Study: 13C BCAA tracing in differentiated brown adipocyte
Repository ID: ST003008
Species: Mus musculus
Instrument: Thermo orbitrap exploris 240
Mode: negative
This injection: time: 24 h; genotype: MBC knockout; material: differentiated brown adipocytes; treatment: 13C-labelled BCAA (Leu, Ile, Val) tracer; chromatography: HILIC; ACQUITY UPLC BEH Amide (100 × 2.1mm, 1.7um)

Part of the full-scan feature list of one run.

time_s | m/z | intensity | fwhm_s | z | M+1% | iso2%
228 | 129.0307 | 7.3e4 | 45 | - | - | -
229 | 552.3311 | 1.8e5 | 8 | - | - | -
229 | 109.0408 | 1.1e5 | 38 | - | - | -
229 | 261.1098 | 8.2e4 | 7 | - | - | -
229 | 416.0219 | 7.0e4 | 45 | - | - | -
229 | 201.0671 | 7.0e4 | 8 | - | - | -
230 | 164.0579 | 1.2e5 | 6 | - | - | -
230 | 478.2941 | 1.1e5 | 9 | - | - | -
230 | 305.0967 | 7.7e4 | 9 | - | - | -
231 | 101.0244 | 7.3e5 | 5 | - | - | -
231 | 132.0295 | 3.5e5 | 9 | 1 | 7 | -
231 | 462.2991 | 3.2e5 | 4 | 1 | 26 | -
231 | 274.0701 | 3.1e5 | 10 | 1 | 8 | 33
231 | 301.0891 | 3.0e5 | 8 | 1 | 9 | -
231 | 346.0460 | 1.3e5 | 19 | 1 | 20 | 17
231 | 283.0508 | 9.5e4 | 18 | 1 | 21 | 20
232 | 178.0510 | 4.0e5 | 3 | - | - | -
232 | 238.0934 | 7.5e4 | 8 | - | - | -
232 | 450.2991 | 7.0e4 | 3 | - | - | -
232 | 521.2613 | 1.7e5 | 3 | - | - | -
232 | 124.9841 | 8.8e4 | 44 | - | - | -
232 | 499.2793 | 8.7e4 | 3 | - | - | -
232 | 494.2422 | 8.3e4 | 3 | - | - | -
233 | 582.3787 | 1.9e5 | 3 | - | - | -
233 | 129.0194 | 1.8e5 | 7 | - | - | -
233 | 474.0760 | 1.3e5 | 9 | 1 | 29 | 26
234 | 193.1097 | 6.2e5 | 3 | - | - | -
234 | 580.3627 | 2.5e5 | 3 | 1 | 37 | -
234 | 202.0864 | 1.1e5 | 8 | - | - | -
234 | 117.0104 | 1.0e5 | 12 | - | - | -
234 | 178.1181 | 8.5e4 | 3 | - | - | -
234 | 284.0625 | 8.3e4 | 10 | - | - | -
234 | 188.0928 | 7.8e4 | 4 | - | - | -
234 | 352.1299 | 7.7e4 | 4 | - | - | -
234 | 434.2675 | 7.1e4 | 3 | - | - | -
235 | 139.9846 | 2.1e5 | 4 | - | - | -
235 | 224.9622 | 1.6e5 | 4 | - | - | -
235 | 422.2676 | 1.5e5 | 4 | - | - | -
237 | 176.0387 | 7.2e5 | 4 | - | - | -
237 | 557.3214 | 2.3e5 | 3 | 1 | 36 | -
237 | 530.3026 | 2.2e5 | 3 | - | - | -
237 | 558.3606 | 1.1e5 | 3 | - | - | -
237 | 412.1572 | 9.6e4 | 8 | - | - | -
237 | 500.2785 | 1.4e5 | 3 | - | - | -
237 | 342.1303 | 1.4e5 | 7 | 1 | 16 | -
237 | 286.0505 | 1.0e5 | 12 | 1 | 22 | -
238 | 552.3311 | 7.1e5 | 4 | 1 | 32 | -
238 | 480.3098 | 2.3e5 | 3 | 1 | 26 | -
238 | 115.0401 | 2.1e5 | 5 | - | - | -
238 | 540.3312 | 1.5e5 | 4 | 1 | 30 | 26
238 | 202.0738 | 1.4e5 | 9 | - | - | -
238 | 555.3054 | 1.3e5 | 4 | - | - | -
238 | 543.3413 | 1.2e5 | 3 | - | - | -
238 | 528.2865 | 1.1e5 | 3 | 1 | 36 | -
238 | 177.9993 | 1.1e5 | 15 | - | - | -
238 | 544.3448 | 7.8e4 | 3 | - | - | -
238 | 166.0146 | 7.6e4 | 44 | - | - | -
238 | 545.3480 | 7.3e4 | 3 | - | - | -
239 | 478.2941 | 5.1e5 | 3 | 1 | 24 | -
239 | 190.0544 | 4.5e5 | 3 | - | - | -
239 | 103.0311 | 1.2e5 | 10 | - | - | -
240 | 117.0558 | 2.6e5 | 5 | - | - | -
240 | 466.2940 | 1.5e5 | 3 | - | - | -
240 | 102.0278 | 1.4e5 | 32 | - | - | -
240 | 120.0658 | 1.2e5 | 4 | - | - | -
240 | 76.0395 | 9.1e4 | 4 | - | - | -
240 | 121.0692 | 8.8e4 | 4 | - | - | -
241 | 464.2782 | 9.4e4 | 3 | - | - | -
242 | 452.2783 | 6.9e5 | 3 | 1 | 28 | 17
242 | 180.0336 | 1.1e5 | 3 | - | - | -
242 | 455.2884 | 7.1e4 | 3 | - | - | -
242 | 537.2568 | 7.1e4 | 3 | - | - | -
242 | 133.0507 | 7.3e5 | 4 | 1 | 10 | -
242 | 103.0311 | 1.2e5 | 23 | - | - | -
243 | 450.2627 | 8.9e5 | 4 | 1 | 27 | 12
243 | 485.0920 | 2.6e5 | 5 | 1 | 31 | 26
243 | 224.0678 | 2.6e5 | 12 | 1 | 15 | 10
243 | 215.0328 | 9.0e4 | 9 | - | - | -
243 | 287.0636 | 8.2e4 | 12 | - | - | -
243 | 535.2404 | 7.3e4 | 3 | - | - | -
243 | 191.0497 | 7.2e4 | 13 | - | - | -
244 | 438.2990 | 1.3e5 | 4 | - | - | -
244 | 112.0517 | 7.7e4 | 45 | - | - | -
246 | 217.0031 | 5.9e5 | 25 | - | - | -
246 | 223.0824 | 2.2e5 | 6 | 1 | 9 | -
246 | 211.9467 | 1.6e5 | 30 | - | - | -
246 | 298.0701 | 1.6e5 | 8 | 1 | 14 | 32
247 | 325.0891 | 5.2e5 | 8 | 1 | 13 | 5
247 | 210.9499 | 1.4e5 | 34 | 1 | 15 | -
247 | 164.0920 | 1.4e5 | 3 | - | - | -
247 | 197.0430 | 6.1e5 | 25 | 1 | 6 | 11
247 | 181.0004 | 1.3e5 | 4 | - | - | -
247 | 448.3069 | 8.6e4 | 8 | 1 | 26 | -
248 | 101.0244 | 1.0e6 | 17 | - | - | -
249 | 151.0262 | 2.4e5 | 3 | - | - | -
250 | 226.0834 | 2.4e5 | 5 | 1 | 10 | -
250 | 258.0555 | 1.4e5 | 6 | 1 | 19 | 13
250 | 321.0513 | 1.2e5 | 6 | - | - | -
250 | 286.1047 | 1.2e5 | 4 | 1 | 16 | -
251 | 80.9652 | 7.1e5 | 3 | - | - | -
251 | 195.9534 | 2.7e5 | 4 | - | - | -
251 | 165.9428 | 2.4e5 | 4 | - | - | -
251 | 244.9408 | 2.0e5 | 3 | - | - | -
251 | 144.0303 | 7.5e4 | 3 | - | - | -
251 | 190.8594 | 7.5e4 | 26 | - | - | -
251 | 168.9344 | 7.3e4 | 4 | - | - | -
254 | 488.0918 | 1.1e5 | 8 | - | - | -
254 | 116.9725 | 9.5e4 | 44 | - | - | -
254 | 186.1136 | 7.6e4 | 4 | - | - | -
256 | 172.9579 | 1.6e5 | 37 | - | - | -
256 | 272.0348 | 7.3e4 | 7 | - | - | -
256 | 142.0203 | 6.8e4 | 44 | - | - | -
258 | 122.0726 | 6.4e5 | 4 | - | - | -
258 | 267.0736 | 2.8e5 | 5 | 1 | 11 | -
258 | 285.1193 | 1.2e5 | 6 | 1 | 11 | -
258 | 117.0558 | 1.1e5 | 6 | - | - | -
258 | 225.0981 | 7.4e4 | 6 | - | - | -
258 | 261.0748 | 7.3e4 | 6 | - | - | -
258 | 288.0939 | 6.8e4 | 6 | - | - | -
258 | 216.9813 | 6.9e4 | 5 | - | - | -
259 | 163.0612 | 9.3e4 | 7 | - | - | -
260 | 217.0031 | 7.3e5 | 17 | 1 | 7 | -
260 | 132.0295 | 3.5e5 | 13 | - | - | -
260 | 156.9908 | 1.8e5 | 43 | - | - | -
260 | 299.0064 | 9.6e4 | 21 | - | - | -
260 | 219.9776 | 9.4e4 | 21 | - | - | -
260 | 174.9925 | 8.3e4 | 20 | - | - | -
261 | 201.0257 | 2.9e5 | 36 | - | - | -
262 | 192.9586 | 1.1e5 | 28 | - | - | -
263 | 145.0507 | 9.4e4 | 3 | - | - | -
263 | 133.0316 | 7.8e4 | 3 | - | - | -
265 | 132.0125 | 9.0e5 | 5 | - | - | -
265 | 291.0576 | 2.6e5 | 5 | - | - | -
265 | 114.0197 | 1.2e5 | 42 | - | - | -
265 | 185.0124 | 9.7e4 | 7 | - | - | -
266 | 293.0337 | 7.3e5 | 3 | - | - | -
266 | 190.0521 | 6.9e5 | 6 | - | - | -
266 | 71.0139 | 6.7e5 | 8 | - | - | -
266 | 307.0350 | 5.3e5 | 6 | - | - | -
266 | 115.0208 | 4.7e5 | 6 | - | - | -
266 | 180.0595 | 4.4e5 | 4 | - | - | -
266 | 288.9862 | 4.3e5 | 6 | - | - | -
266 | 217.0120 | 3.7e5 | 7 | - | - | -
266 | 787.2844 | 3.7e5 | 4 | - | - | -
266 | 243.9682 | 2.3e5 | 5 | - | - | -
266 | 181.0629 | 2.2e5 | 3 | - | - | -
266 | 433.1439 | 1.8e5 | 3 | - | - | -
266 | 192.9982 | 1.6e5 | 7 | - | - | -
266 | 146.9831 | 1.4e5 | 9 | - | - | -
266 | 287.9898 | 1.4e5 | 4 | - | - | -
266 | 149.9946 | 1.3e5 | 6 | - | - | -
266 | 267.0723 | 1.2e5 | 9 | - | - | -
266 | 182.9301 | 1.2e5 | 35 | - | - | -
266 | 114.0243 | 9.0e4 | 7 | - | - | -
266 | 325.2135 | 8.1e4 | 8 | - | - | -
267 | 119.0350 | 5.5e5 | 68 | - | - | -
267 | 277.0244 | 3.4e5 | 10 | - | - | -
267 | 512.3362 | 2.8e5 | 6 | - | - | -
267 | 225.9267 | 2.3e5 | 35 | - | - | -
267 | 224.0791 | 1.4e5 | 10 | - | - | -
267 | 313.0520 | 1.0e5 | 7 | - | - | -
267 | 198.9078 | 8.9e4 | 10 | - | - | -
267 | 125.0011 | 7.6e4 | 7 | - | - | -
268 | 171.0275 | 5.8e5 | 9 | 1 | 10 | -
268 | 187.0363 | 3.5e5 | 6 | - | - | -
268 | 261.0467 | 1.9e5 | 8 | - | - | -
268 | 217.0524 | 1.4e5 | 6 | - | - | -
268 | 202.0513 | 1.1e5 | 9 | - | - | -
268 | 270.9755 | 1.0e5 | 4 | - | - | -
268 | 125.8993 | 7.8e4 | 9 | - | - | -
269 | 189.0577 | 7.6e5 | 11 | 1 | 9 | -
269 | 174.0021 | 2.1e5 | 9 | - | - | -
269 | 188.0613 | 1.9e5 | 12 | - | - | -
269 | 222.0159 | 1.7e5 | 8 | - | - | -
269 | 89.0352 | 1.5e5 | 4 | - | - | -
270 | 247.0137 | 2.2e5 | 15 | - | - | -
270 | 231.0361 | 9.6e4 | 10 | - | - | -
270 | 177.9994 | 9.0e4 | 21 | - | - | -
270 | 190.8595 | 7.0e4 | 4 | - | - | -
270 | 165.8374 | 6.8e4 | 3 | - | - | -
271 | 103.0401 | 1.5e5 | 5 | - | - | -
272 | 325.0892 | 1.7e5 | 12 | 1 | 22 | -
272 | 244.0262 | 1.2e5 | 5 | - | - | -
272 | 176.0024 | 9.6e4 | 4 | - | - | -
273 | 216.9902 | 2.2e5 | 6 | - | - | -
273 | 117.0104 | 2.1e5 | 6 | - | - | -
273 | 214.0156 | 1.8e5 | 6 | - | - | -
273 | 189.9711 | 1.0e5 | 5 | - | - | -
273 | 165.9816 | 8.0e4 | 4 | - | - | -
273 | 290.0018 | 7.4e4 | 5 | - | - | -
274 | 257.0339 | 8.3e4 | 3 | - | - | -
274 | 275.0582 | 7.7e4 | 6 | - | - | -
275 | 89.0265 | 4.3e5 | 3 | - | - | -
275 | 117.0558 | 8.1e4 | 11 | - | - | -
275 | 240.0362 | 7.0e4 | 20 | - | - | -
276 | 284.0625 | 2.8e5 | 8 | 1 | 11 | -
276 | 103.0312 | 7.4e4 | 20 | - | - | -
276 | 189.0404 | 6.7e4 | 3 | - | - | -
276 | 117.0104 | 2.1e5 | 17 | 1 | 13 | -
276 | 257.0435 | 1.3e5 | 8 | - | - | -
